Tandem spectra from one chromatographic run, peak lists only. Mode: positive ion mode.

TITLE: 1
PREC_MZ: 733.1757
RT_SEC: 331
#1 265.2510; 72
#2 308.3009; 51
#3 309.2779; 1000
#4 310.2812; 54
#5 353.3039; 58
#6 441.3596; 55
#7 463.2578; 60
#8 727.4976; 295
#9 727.8320; 145
#10 733.1727; 993

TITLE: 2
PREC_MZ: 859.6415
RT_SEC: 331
#1 413.2666; 1000
#2 469.3268; 612
#3 577.5225; 47
#4 599.5009; 44
#5 625.5194; 94
#6 741.5610; 44
#7 777.5127; 85
#8 777.5508; 45
#9 801.5291; 40
#10 828.5173; 52

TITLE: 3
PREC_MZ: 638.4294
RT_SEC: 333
#1 88.1134; 37
#2 223.0532; 25
#3 279.1102; 26
#4 335.1786; 34
#5 453.1160; 30
#6 509.1842; 203
#7 565.2484; 173
#8 621.3101; 1000
#9 638.4358; 238

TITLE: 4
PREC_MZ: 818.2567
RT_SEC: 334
#1 179.1062; 445
#2 219.1717; 702
#3 730.5145; 962
#4 731.5366; 1000
#5 759.4582; 345
#6 760.5483; 447
#7 776.5074; 429
#8 801.5200; 953
#9 806.5140; 730
#10 818.2598; 979

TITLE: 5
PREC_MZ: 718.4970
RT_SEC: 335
#1 133.0813; 81
#2 184.0722; 635
#3 185.0770; 110
#4 300.2129; 29
#5 309.2775; 1000
#6 310.2816; 44
#7 507.2755; 42
#8 700.5861; 50
#9 712.8206; 165
#10 713.1581; 128

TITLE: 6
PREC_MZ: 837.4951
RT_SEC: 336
#1 491.2931; 19
#2 569.4597; 55
#3 577.5204; 188
#4 693.4428; 72
#5 752.5209; 571
#6 777.5214; 18
#7 778.5524; 22
#8 779.5394; 58
#9 793.5204; 23
#10 837.4960; 1000

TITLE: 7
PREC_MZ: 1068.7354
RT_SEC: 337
#1 309.2767; 103
#2 652.5060; 5
#3 1008.4366; 21
#4 1024.4877; 9
#5 1060.2163; 109
#6 1060.7177; 6
#7 1065.3748; 12
#8 1068.7262; 1000

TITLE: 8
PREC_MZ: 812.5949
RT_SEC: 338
#1 184.0725; 158
#2 752.5173; 71
#3 754.5363; 802
#4 812.5963; 1000

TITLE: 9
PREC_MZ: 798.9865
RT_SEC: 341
#1 125.0042; 106
#2 149.0228; 547
#3 167.0318; 184
#4 184.0659; 193
#5 184.0765; 322
#6 279.1571; 79
#7 391.2822; 423
#8 391.3008; 1000
#9 548.4768; 222
#10 739.4304; 646

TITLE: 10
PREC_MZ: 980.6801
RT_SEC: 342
#1 287.1427; 9
#2 309.2796; 147
#3 375.2052; 10
#4 551.3114; 19
#5 651.5435; 8
#6 807.5084; 23
#7 963.6451; 11
#8 972.1718; 104
#9 977.5667; 15
#10 980.6785; 1000

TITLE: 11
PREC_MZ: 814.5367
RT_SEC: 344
#1 184.0727; 139
#2 631.4694; 83
#3 755.4601; 99
#4 756.5526; 1000
#5 814.5367; 997

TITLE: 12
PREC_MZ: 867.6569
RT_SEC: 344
#1 184.0726; 95
#2 780.5495; 1000
#3 809.5800; 74
#4 867.6469; 118

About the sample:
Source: Rattus norvegicus
Material: plasma
Time: 4 week of age
Method: RP LC-QTOF
Treatment: untrained control
Strain: low capacity runner (LCR)
Sex: Male
Project: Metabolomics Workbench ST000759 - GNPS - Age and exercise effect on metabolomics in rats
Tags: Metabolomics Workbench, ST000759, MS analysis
